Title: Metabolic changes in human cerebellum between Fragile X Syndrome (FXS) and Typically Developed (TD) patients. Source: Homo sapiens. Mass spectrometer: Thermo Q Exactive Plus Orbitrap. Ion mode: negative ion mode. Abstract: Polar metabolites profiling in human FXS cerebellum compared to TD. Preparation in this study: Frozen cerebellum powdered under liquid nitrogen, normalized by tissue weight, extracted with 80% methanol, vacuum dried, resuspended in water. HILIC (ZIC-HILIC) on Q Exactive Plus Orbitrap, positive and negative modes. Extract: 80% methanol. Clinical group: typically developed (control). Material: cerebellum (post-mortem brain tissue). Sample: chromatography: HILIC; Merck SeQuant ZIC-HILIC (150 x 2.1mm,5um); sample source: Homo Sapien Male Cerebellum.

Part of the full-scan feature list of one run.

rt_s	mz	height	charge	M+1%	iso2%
849	143.070	1.4e5	-	-	-
849	107.024	1.4e5	-	-	-
849	162.066	1.4e5	-	-	-
849	186.078	1.3e5	-	-	-
849	105.045	1.3e5	-	-	-
849	124.051	1.3e5	-	-	-
849	133.051	1.2e5	-	-	-
849	147.067	1.1e5	-	-	-
849	149.046	1.1e5	-	-	-
849	177.077	1.1e5	-	-	-
849	187.062	1.0e5	-	-	-
849	108.019	1.0e5	-	-	-
849	160.051	9.5e4	-	-	-
849	110.035	9.4e4	-	-	-
849	172.062	9.2e4	-	-	-
849	202.073	8.7e4	-	-	-
849	173.046	8.4e4	-	-	-
849	166.061	8.4e4	-	-	-
849	201.078	7.8e4	-	-	-
849	152.046	7.7e4	-	-	-
849	198.078	6.9e4	-	-	-
849	214.073	6.6e4	-	-	-
849	144.056	6.3e4	-	-	-
849	188.057	6.1e4	-	-	-
849	228.089	5.9e4	-	-	-
849	191.057	5.5e4	-	-	-
849	139.050	5.1e4	-	-	-
849	123.019	5.1e4	-	-	-
849	213.089	4.9e4	-	-	-
849	135.030	4.9e4	-	-	-
849	138.030	4.8e4	-	-	-
849	135.055	4.8e4	-	-	-
849	140.045	4.5e4	-	-	-
849	111.055	4.4e4	-	-	-
849	108.056	4.4e4	-	-	-
849	225.089	4.3e4	-	-	-
849	212.094	4.1e4	-	-	-
849	193.073	4.0e4	-	-	-
849	229.084	3.9e4	-	-	-
849	226.073	3.8e4	-	-	-
849	183.067	3.7e4	-	-	-
849	243.100	3.5e4	-	-	-
849	230.105	3.4e4	-	-	-
849	126.030	3.3e4	-	-	-
849	124.039	3.0e4	-	-	-
849	138.019	3.0e4	-	-	-
849	240.089	2.9e4	-	-	-
849	232.084	2.9e4	-	-	-
849	112.050	2.8e4	-	-	-
849	241.084	2.7e4	-	-	-
849	242.105	2.7e4	-	-	-
849	244.084	2.6e4	-	-	-
849	224.094	2.5e4	-	-	-
849	237.090	2.5e4	-	-	-
849	255.100	2.3e4	-	-	-
849	239.105	2.2e4	-	-	-
849	256.085	2.1e4	-	-	-
849	221.068	2.1e4	-	-	-
849	257.116	2.1e4	-	-	-
849	273.111	2.0e4	-	-	-
850	97.028	3.6e4	-	-	-
850	116.923	2.7e4	-	-	-
851	129.055	1.7e5	-	-	-
851	72.008	2.6e4	-	-	-
851	116.933	2.3e4	-	-	-
853	100.984	1.8e5	-	-	-
853	216.089	3.0e4	-	-	-
853	197.154	2.1e4	-	-	-
853	172.970	2.0e4	-	-	-
854	126.055	2.8e4	-	-	-
854	224.916	2.3e4	-	-	-
854	90.026	2.2e4	-	-	-
854	157.129	2.2e4	-	-	-
854	200.173	2.1e4	-	-	-
856	190.073	4.1e4	-	-	-
856	183.967	3.4e4	-	-	-
856	140.965	2.6e4	-	-	-
856	201.113	2.5e4	-	-	-
856	152.071	2.1e4	-	-	-
857	131.035	1.3e5	-	-	-
857	108.019	6.8e4	-	-	-
857	146.035	4.6e4	-	-	-
857	93.008	4.5e4	-	-	-
857	133.040	4.0e4	-	-	-
857	184.062	3.9e4	-	-	-
857	116.024	3.3e4	-	-	-
857	146.071	3.0e4	-	-	-
857	158.046	2.8e4	-	-	-
857	161.082	2.8e4	-	-	-
857	118.950	2.7e4	-	-	-
857	210.892	2.2e4	-	-	-
857	240.089	2.1e4	-	-	-
860	116.923	2.7e4	-	-	-
860	302.022	2.3e4	-	-	-
860	164.954	2.0e4	-	-	-
862	92.928	1.7e5	-	-	-
863	96.959	2.0e4	-	-	-
865	152.046	7.0e4	-	-	-
865	138.066	6.4e4	-	-	-
865	169.086	4.0e4	-	-	-
865	134.071	3.7e4	-	-	-
865	244.084	2.4e4	-	-	-
865	124.039	2.4e4	-	-	-
866	91.029	1.9e5	-	-	-
866	134.035	1.6e5	-	-	-
866	159.067	1.6e5	-	-	-
866	130.040	1.3e5	-	-	-
866	92.024	1.3e5	-	-	-
866	118.040	1.3e5	-	-	-
866	162.066	1.1e5	-	-	-
866	202.073	1.0e5	-	-	-
866	107.024	1.0e5	-	-	-
866	177.077	8.8e4	-	-	-
866	108.019	8.5e4	-	-	-
866	160.051	7.8e4	-	-	-
866	216.089	6.2e4	-	-	-
866	164.046	6.1e4	-	-	-
866	133.040	4.7e4	-	-	-
866	123.019	4.6e4	-	-	-
866	127.075	4.3e4	-	-	-
866	135.055	4.0e4	-	-	-
866	193.073	3.7e4	-	-	-
866	151.050	3.3e4	-	-	-
866	229.084	3.1e4	-	-	-
866	108.056	2.6e4	-	-	-
866	152.923	2.5e4	-	-	-
867	97.028	3.8e4	-	-	-
867	200.173	2.8e4	-	-	-
867	114.055	2.2e4	-	-	-
869	183.138	2.7e4	-	-	-
870	120.056	1.6e5	-	-	-
870	157.051	1.6e5	-	-	-
870	133.051	1.6e5	-	-	-
870	150.066	1.5e5	-	-	-
870	175.062	1.5e5	-	-	-
870	121.051	1.4e5	-	-	-
870	147.067	1.2e5	-	-	-
870	189.078	1.2e5	-	-	-
870	105.045	1.2e5	-	-	-
870	186.078	1.2e5	-	-	-
870	107.043	1.1e5	1	16	-
870	187.062	1.1e5	-	-	-
870	124.051	9.8e4	-	-	-
870	172.062	9.4e4	-	-	-
870	198.078	9.1e4	-	-	-
870	110.035	7.8e4	-	-	-
870	93.008	7.5e4	-	-	-
870	201.078	6.9e4	-	-	-
870	144.056	6.8e4	-	-	-
870	119.024	6.8e4	-	-	-
870	166.061	6.6e4	-	-	-
870	184.062	6.5e4	-	-	-
870	190.073	6.4e4	-	-	-
870	146.071	5.8e4	-	-	-
870	214.073	5.6e4	-	-	-
870	225.089	5.0e4	-	-	-
870	191.057	5.0e4	-	-	-
870	161.082	4.9e4	-	-	-
870	228.089	4.7e4	-	-	-
870	179.057	3.9e4	-	-	-
870	243.100	3.8e4	-	-	-
870	174.067	3.6e4	-	-	-
870	212.094	3.4e4	-	-	-
870	183.067	3.1e4	-	-	-
870	241.084	2.9e4	-	-	-
870	255.100	2.9e4	-	-	-
870	226.073	2.8e4	-	-	-
870	230.105	2.8e4	-	-	-
870	232.084	2.8e4	-	-	-
870	72.008	2.6e4	-	-	-
870	135.019	2.6e4	-	-	-
870	119.060	2.5e4	-	-	-
870	223.074	2.5e4	-	-	-
870	242.105	2.4e4	-	-	-
870	267.100	2.3e4	-	-	-
870	239.105	2.2e4	-	-	-
872	125.060	2.1e4	-	-	-
873	180.957	2.2e4	-	-	-
875	188.057	3.0e4	-	-	-
875	220.101	2.1e4	-	-	-
876	115.039	1.8e5	-	-	-
876	162.959	7.5e4	-	-	-
876	183.102	2.3e4	-	-	-
879	100.984	1.9e5	-	-	-
881	118.926	1.2e5	-	-	-
882	164.863	3.9e4	-	-	-
882	99.008	2.3e4	-	-	-
883	92.928	1.8e5	-	-	-
883	131.035	1.2e5	-	-	-
883	147.067	9.0e4	-	-	-
883	173.046	6.2e4	-	-	-
883	93.008	5.0e4	-	-	-
883	119.024	4.8e4	-	-	-
883	225.089	3.6e4	-	-	-
883	166.858	3.2e4	-	-	-
883	120.019	3.0e4	-	-	-
883	174.915	2.6e4	-	-	-
883	135.030	2.6e4	-	-	-
883	213.089	2.5e4	-	-	-
883	107.049	2.4e4	-	-	-
